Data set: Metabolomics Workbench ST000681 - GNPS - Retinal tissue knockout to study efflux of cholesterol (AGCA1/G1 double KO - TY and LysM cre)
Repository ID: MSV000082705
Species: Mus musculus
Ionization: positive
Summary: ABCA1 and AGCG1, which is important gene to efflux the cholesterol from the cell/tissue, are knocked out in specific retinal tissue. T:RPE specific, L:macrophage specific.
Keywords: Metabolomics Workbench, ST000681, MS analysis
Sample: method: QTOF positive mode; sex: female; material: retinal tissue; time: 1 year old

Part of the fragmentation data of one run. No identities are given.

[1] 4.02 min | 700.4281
219.1738	100
242.1163	9
297.2802	8
409.3422	5
425.3191	7
429.2344	6
430.3903	51
442.3429	6
449.3370	92
580.5375	31
678.4442	26
695.3953	6
695.4775	36
695.5234	7
700.4272	52

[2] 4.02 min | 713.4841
163.1122	5
219.1736	54
425.3321	5
430.3900	43
442.3282	5
449.3384	59
472.2102	5
482.2585	12
580.5272	7
580.5474	15
678.4451	18
695.3473	6
695.4379	8
695.4853	29
700.4299	100
700.5179	7
700.5502	14
713.4862	16

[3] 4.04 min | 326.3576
59.0519	18
117.0900	5
158.1552	5
175.1336	13
183.1009	5
256.2634	100
285.1678	10
303.1745	4
309.2273	87

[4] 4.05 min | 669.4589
219.1747	37
256.2638	12
309.2267	9
326.3420	100
596.3710	6

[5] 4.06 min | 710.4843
59.0632	9
219.1748	83
256.2663	7
309.2273	6
326.3423	70
596.3635	8
669.3489	9
669.4778	100
669.5945	5
710.4882	72

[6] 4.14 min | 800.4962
149.0234	5
391.2844	11
392.2873	18
393.2882	10
757.4307	100
757.5646	9
800.4964	43

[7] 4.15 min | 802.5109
59.0631	6
391.2849	5
392.2889	8
393.2930	5
757.4293	24
800.4951	27
800.5991	5
802.5093	100

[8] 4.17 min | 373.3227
59.0600	6
111.0462	9
129.0571	25
130.0605	5
133.0677	5
147.0655	82
176.0230	5
194.0345	6
241.1793	32
259.1891	60
259.2146	12
354.3448	6
371.1819	14
371.2202	5
371.2745	8
371.3142	100

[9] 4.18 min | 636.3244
241.1812	5
259.1908	12
371.3160	50
589.2838	8
619.2939	100
636.3261	14

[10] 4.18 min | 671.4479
371.3170	18
393.2972	17
589.2789	9
619.2950	100
636.3237	13

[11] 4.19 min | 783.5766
219.1748	82
393.2983	10
413.2675	4
728.4611	16
745.4921	100
783.5692	5

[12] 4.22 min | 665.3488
119.0859	15
133.0640	17
235.1453	5
237.1643	21
279.1241	5
350.3425	100
411.1810	6
429.1929	7
665.3469	54

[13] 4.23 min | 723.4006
59.0626	11
133.0661	2
219.1748	2
235.1483	2
237.1638	8
279.1270	3
350.3428	17
411.1795	4
441.1971	2
545.2441	2
665.3495	33
665.4747	9
665.5588	1
723.3978	100

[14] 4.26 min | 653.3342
447.1721	10
563.2352	4
589.2847	13
619.2944	100
619.4365	6
653.3428	98

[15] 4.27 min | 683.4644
447.1711	11
589.2850	5
619.2934	39
642.2819	6
653.3471	100
666.3503	10
683.4636	49

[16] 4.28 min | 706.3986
88.1143	6
447.1697	7
532.2751	5
619.2971	25
642.2797	18
653.3439	80
666.3299	6
666.3608	15
683.4528	100
683.5336	14
683.6026	5
706.4021	34

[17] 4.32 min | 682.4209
119.0851	15
133.0638	16
184.0731	20
237.1668	10
279.1186	6
307.1182	8
326.3409	34
400.3835	21
411.1812	8
531.2700	15
647.4468	11
647.5136	96
664.3871	9
664.4345	11
664.4897	100
665.3275	19
665.3633	25
682.4173	28

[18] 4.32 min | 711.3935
59.0633	13
184.0738	6
237.1646	7
307.1180	6
326.3437	13
531.2719	14
641.2690	8
647.4036	6
647.4360	6
647.5140	42
664.4927	58
664.5403	6
665.3435	38
682.3740	13
682.4269	31
682.4843	68
682.6021	9
711.3940	100

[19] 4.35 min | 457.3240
59.0621	17
135.0798	19
149.0242	18
191.1457	20
287.1641	18
321.3218	15
338.3444	100
343.2220	18
343.2392	13
370.2407	15
370.2998	17
399.3463	26
405.3029	44
405.3372	22
416.2563	19
416.2935	39
416.3199	35
416.3417	18

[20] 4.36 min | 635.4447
338.3452	12
343.2233	4
370.3390	5
390.3456	5
405.3001	6
416.2886	8
457.3171	10
457.3505	13
457.3743	6
577.3944	32
594.4688	100
635.4420	28

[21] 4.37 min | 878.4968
577.3985	7
594.4102	4
594.4642	20
635.4431	22
635.5198	3
693.4892	78
878.4971	100

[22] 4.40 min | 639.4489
219.1734	13
301.1395	6
302.1453	5
350.3432	15
592.4465	100
639.4518	11

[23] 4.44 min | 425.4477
59.0644	10
88.0761	6
88.1138	100
149.0239	70
167.0352	8
252.2425	10
267.2668	5
275.1629	11
293.1715	13
341.3090	29
359.3286	7
360.3317	10
376.2976	19
376.3248	9
419.2056	9
419.2573	9
419.3163	74
419.3575	23

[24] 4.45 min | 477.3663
59.0633	72
149.0234	37
252.2452	21
293.1747	13
341.3051	31
359.3200	17
376.3072	65
394.3007	17
419.3156	100
419.3439	29
419.3851	16
425.2108	28
425.2802	47
425.3316	60
425.3684	51
425.4032	23
425.4475	20
436.3039	40

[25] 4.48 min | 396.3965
59.0632	53
163.0744	6
303.3036	5
321.3184	11
338.3431	83
360.3253	100
396.3957	8

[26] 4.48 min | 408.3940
71.0867	5
149.0233	100
167.0334	14
195.1237	5
279.1570	5
303.3014	5
321.3194	5
338.3427	68
360.3243	83
391.2860	29
396.4003	11

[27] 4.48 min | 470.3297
149.0235	100
167.0355	12
279.1583	7
321.3135	5
338.3435	46
360.3236	61
391.2870	30
396.2551	5
396.3896	6
396.4085	5
470.3326	6

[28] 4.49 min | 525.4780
149.0230	68
167.0366	13
195.1275	6
279.1580	9
321.3186	15
338.3439	70
360.3250	100
391.2808	46
391.3258	7
396.2625	13
396.3973	11
408.3907	12
421.3512	6
453.3013	8
470.3338	14
470.3763	6
470.4182	13

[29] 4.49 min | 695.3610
301.1414	4
321.3130	4
338.3404	38
580.5368	5
621.3094	100
638.3362	17
675.3223	6
675.6743	13

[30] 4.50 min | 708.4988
88.1135	11
184.0727	9
338.3410	20
580.5371	8
621.3080	62
638.3345	10
675.6605	3
675.6921	5
690.4907	4
695.3870	3
695.5020	2
708.4907	100

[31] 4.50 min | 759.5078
184.0724	9
338.3422	7
580.5347	4
621.3061	37
638.3364	5
675.6849	5
690.4869	5
708.3997	17
708.4955	100

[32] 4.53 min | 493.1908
147.0200	8
147.1172	6
159.0803	6
165.0305	8
223.0516	20
229.0025	5
241.0620	9
305.0325	7
361.0979	11
417.1600	100
473.2221	43
493.1896	82

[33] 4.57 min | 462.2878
393.2885	4
393.3749	9
411.3835	19
427.2526	50
429.2437	8
444.4031	13
451.3726	100

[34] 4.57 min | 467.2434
229.0009	7
247.0086	4
281.0739	4
393.3029	4
393.3800	8
411.3873	17
427.2532	100
429.2511	5
444.4001	17
451.3750	82
467.2429	45

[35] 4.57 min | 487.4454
59.0636	16
232.9969	5
393.3849	7
411.3834	21
427.2532	100
429.2449	9
444.3997	14
451.3755	95
462.2882	4
467.2438	85
467.3547	7
487.4436	4

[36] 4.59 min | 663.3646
605.3143	8
621.3110	17
625.4136	15
626.4123	11
642.4410	7
643.2941	100
663.3711	11

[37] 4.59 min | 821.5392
605.3208	6
621.3127	17
625.4119	14
626.4186	11
643.2945	100
643.4435	7
663.3690	18
821.5511	6

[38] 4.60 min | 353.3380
59.0666	10
74.0993	4
74.1070	5
75.1067	20
87.0480	9
145.1003	8
149.0241	27
149.1068	12
202.1184	13
279.1278	21
294.2012	16
335.1295	86
335.1780	100
335.2228	29

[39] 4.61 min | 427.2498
149.0238	100
167.0361	7
275.1580	9
275.1709	5
293.1784	14
293.1957	5
335.1241	5
335.1781	6
353.2650	4
353.3185	5
419.1691	34
419.3152	90

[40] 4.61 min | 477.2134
223.0535	6
229.0013	4
271.2064	5
279.1149	10
305.0365	5
335.1782	19
361.0981	13
417.1603	100
419.3168	7

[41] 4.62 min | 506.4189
215.1439	5
223.0500	6
249.0697	5
271.2052	11
279.1147	11
305.0378	7
305.1297	9
335.1786	25
361.0991	21
361.1936	34
417.1620	100
417.2500	20
419.1582	5
419.3120	7
427.2517	5
473.3183	46
490.3187	5
490.3539	5

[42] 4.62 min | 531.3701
59.0635	4
215.1476	4
249.0610	4
279.1152	10
305.1311	5
335.1784	16
361.0985	14
361.1918	29
417.1600	100
417.2588	20
473.3219	50
506.4331	5
531.3681	6

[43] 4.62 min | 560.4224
215.1395	7
249.0704	5
271.2090	9
279.1134	12
305.1327	14
335.1793	21
361.0992	15
361.1144	8
361.1958	31
417.1608	100
417.1905	8
417.2566	31
419.1622	7
419.3393	5
473.3150	60
489.3409	6
531.3691	22
560.4174	17

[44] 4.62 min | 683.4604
335.1784	4
417.1563	12
473.3163	6
510.1898	7
511.1866	13
566.2546	4
567.2510	14
621.3197	4
622.3125	16
623.3181	100

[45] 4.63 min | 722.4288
102.1288	21
417.1588	2
509.1828	4
510.1909	5
511.1902	8
565.2518	3
566.2531	2
567.2544	6
621.3115	49
622.3106	6
623.3187	37
683.3734	2
722.4285	100

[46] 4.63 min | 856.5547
509.1865	8
565.2492	6
621.3114	84
623.3160	17
671.5077	10
722.4287	100

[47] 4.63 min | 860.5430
361.2752	13
385.2762	13
509.1850	8
565.2547	5
621.3093	75
623.3241	15
671.5034	25
722.4302	100
843.5252	4
856.5161	20
860.5444	10

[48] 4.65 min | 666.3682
279.1119	6
335.1786	5
397.0614	7
433.1586	6
453.1208	43
509.1862	100
565.2471	16
621.3115	73
659.2660	83
666.3696	68

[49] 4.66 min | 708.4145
88.1136	16
509.1860	1
579.5368	2
580.5408	1
621.3121	2
659.2707	1
666.3651	2
694.4044	3
695.3966	1
695.5068	20
706.1574	2
708.4158	100

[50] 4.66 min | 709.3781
88.1135	100
89.1166	23
621.3073	16
695.5110	10
707.1550	5

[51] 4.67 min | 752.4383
132.1388	30
708.4107	25
709.4209	100
719.2854	11
752.4421	14

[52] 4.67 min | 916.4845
337.2747	8
361.2735	6
385.2724	7
509.1845	5
565.2525	7
621.3110	100
638.3360	39
651.5364	19
708.4130	16
709.4166	79
719.2758	6
752.4401	18
836.5504	19

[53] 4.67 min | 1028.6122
509.1836	6
565.2476	9
621.3127	100
638.3390	39
651.5380	4
709.4198	19
1028.6045	7

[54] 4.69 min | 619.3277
223.0527	27
241.0623	4
279.1165	5
397.0590	6
453.1227	25
509.1872	100

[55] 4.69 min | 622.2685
215.1437	6
223.0525	18
224.0558	10
271.2069	12
272.2102	16
279.1158	19
280.1188	16
335.1786	18
336.1825	23
397.0610	6
398.0637	6
434.1591	7
453.1237	23
454.1271	56
509.1868	59
510.1895	100
565.2502	20
566.2515	83

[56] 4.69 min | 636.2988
215.1443	7
223.0523	46
224.0561	23
241.0626	8
271.2064	8
272.2102	13
279.1152	25
280.1182	24
397.0613	12
398.0647	15
433.1545	10
434.1566	17
453.1250	33
454.1270	54
509.1869	36
510.1905	96
566.2507	23
622.3160	100

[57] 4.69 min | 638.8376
215.1438	5
223.0523	14
271.2067	11
279.1154	15
335.1781	18
397.0614	5
453.1236	24
454.1281	6
509.1848	72
510.1891	24
565.2479	55
566.2524	22
621.3104	100
622.3151	79

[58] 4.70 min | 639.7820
223.0526	8
272.2101	4
279.1159	7
280.1195	5
335.1786	6
336.1814	7
453.1245	9
454.1278	11
509.1863	21
510.1890	44
511.1919	7
565.2491	7
566.2521	34
567.2549	7
621.3140	7
622.3140	100
623.3189	41

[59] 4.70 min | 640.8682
223.0524	10
224.0562	6
279.1154	6
280.1193	7
336.1819	6
453.1241	7
454.1284	14
455.1287	7
509.1867	11
510.1889	39
511.1912	28
512.1946	11
566.2532	15
567.2550	20
568.2575	11
622.3173	38
623.3179	100
624.3201	92

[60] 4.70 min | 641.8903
223.0521	5
224.0547	5
337.1838	4
454.1238	6
455.1297	10
456.1312	6
510.1884	15
511.1910	30
512.1906	26
566.2554	6
567.2542	19
568.2585	15
622.3168	7
623.3195	70
624.3191	100
625.3209	32
640.3455	5

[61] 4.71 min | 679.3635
59.0634	12
621.3101	2
623.3119	1
624.3194	2
625.3227	1
644.2966	23
677.1976	2
679.3631	100

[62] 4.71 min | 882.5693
679.3655	9
695.5035	20
696.5061	34
697.5081	100

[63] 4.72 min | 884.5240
695.5035	14
696.5082	18
697.5105	100
698.5118	8
699.5157	27
882.5215	25
884.5255	46

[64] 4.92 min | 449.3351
59.0631	75
149.0238	18
301.1424	8
391.2833	17
413.2673	100
449.3358	31

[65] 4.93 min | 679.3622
59.0636	10
458.4227	3
509.1865	2
565.2486	2
621.3132	12
626.4156	2
643.2947	28
679.3647	100

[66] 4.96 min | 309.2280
57.0369	5
59.0519	26
59.0641	11
84.0791	10
123.0838	5
127.0897	16
139.0771	10
142.0618	5
166.0630	5
175.1350	15
225.1645	5
249.1476	9
267.1443	11
274.0898	5
277.1987	5
291.2678	12
292.1744	19
309.2282	100

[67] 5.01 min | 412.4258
59.0626	15
350.3425	100
395.2653	20
395.3886	27
412.4240	15

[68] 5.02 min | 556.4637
59.0624	10
133.0860	12
177.1118	7
221.1381	5
269.0993	6
350.3443	100
363.3246	13
371.2294	40
395.2638	54
395.3442	6
395.3883	91
412.2912	81
412.3869	29
412.4246	51
489.4211	6
521.4512	11
539.3810	8
539.4168	8

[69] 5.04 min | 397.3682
119.0304	5
279.0920	12
284.2865	11
336.3362	7
337.2262	10
351.2388	17
351.3174	5
352.2701	5
352.3629	64
354.3731	54
366.2290	4
366.2654	29
366.3723	31
368.2400	5
368.3044	15
368.3647	4
368.4243	100
397.3740	14

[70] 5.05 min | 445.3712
149.0243	43
275.1742	12
284.3069	9
351.2426	13
352.2360	15
352.3594	52
354.3415	16
354.3716	37
354.3891	14
366.2555	33
366.3788	39
368.2464	12
368.2639	14
368.4240	100
397.3314	12
397.3636	10
419.3172	31
436.3279	17

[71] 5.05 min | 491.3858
59.0625	91
284.2896	5
351.2346	7
352.3581	23
354.3746	13
366.2672	12
366.3719	10
368.4253	29
414.2635	10
417.3917	6
436.2508	5
436.3340	4
445.3546	10
445.3763	7
455.2557	6
455.3151	100
455.4045	7
491.3829	39

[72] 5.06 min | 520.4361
88.1130	28
301.1511	5
352.3572	11
354.3793	19
366.2590	6
366.2803	5
366.3891	8
368.4264	27
383.2990	6
397.3236	6
414.2676	21
436.3140	5
436.3487	17
445.3673	11
455.3123	100
474.3155	5
491.3933	57
520.4369	9

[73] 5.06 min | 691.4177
184.0731	54
301.1395	7
413.2648	18
455.3115	4
675.4307	5
675.5441	100
691.4172	8

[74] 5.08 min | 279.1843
121.0298	8
149.0242	100
205.0870	18
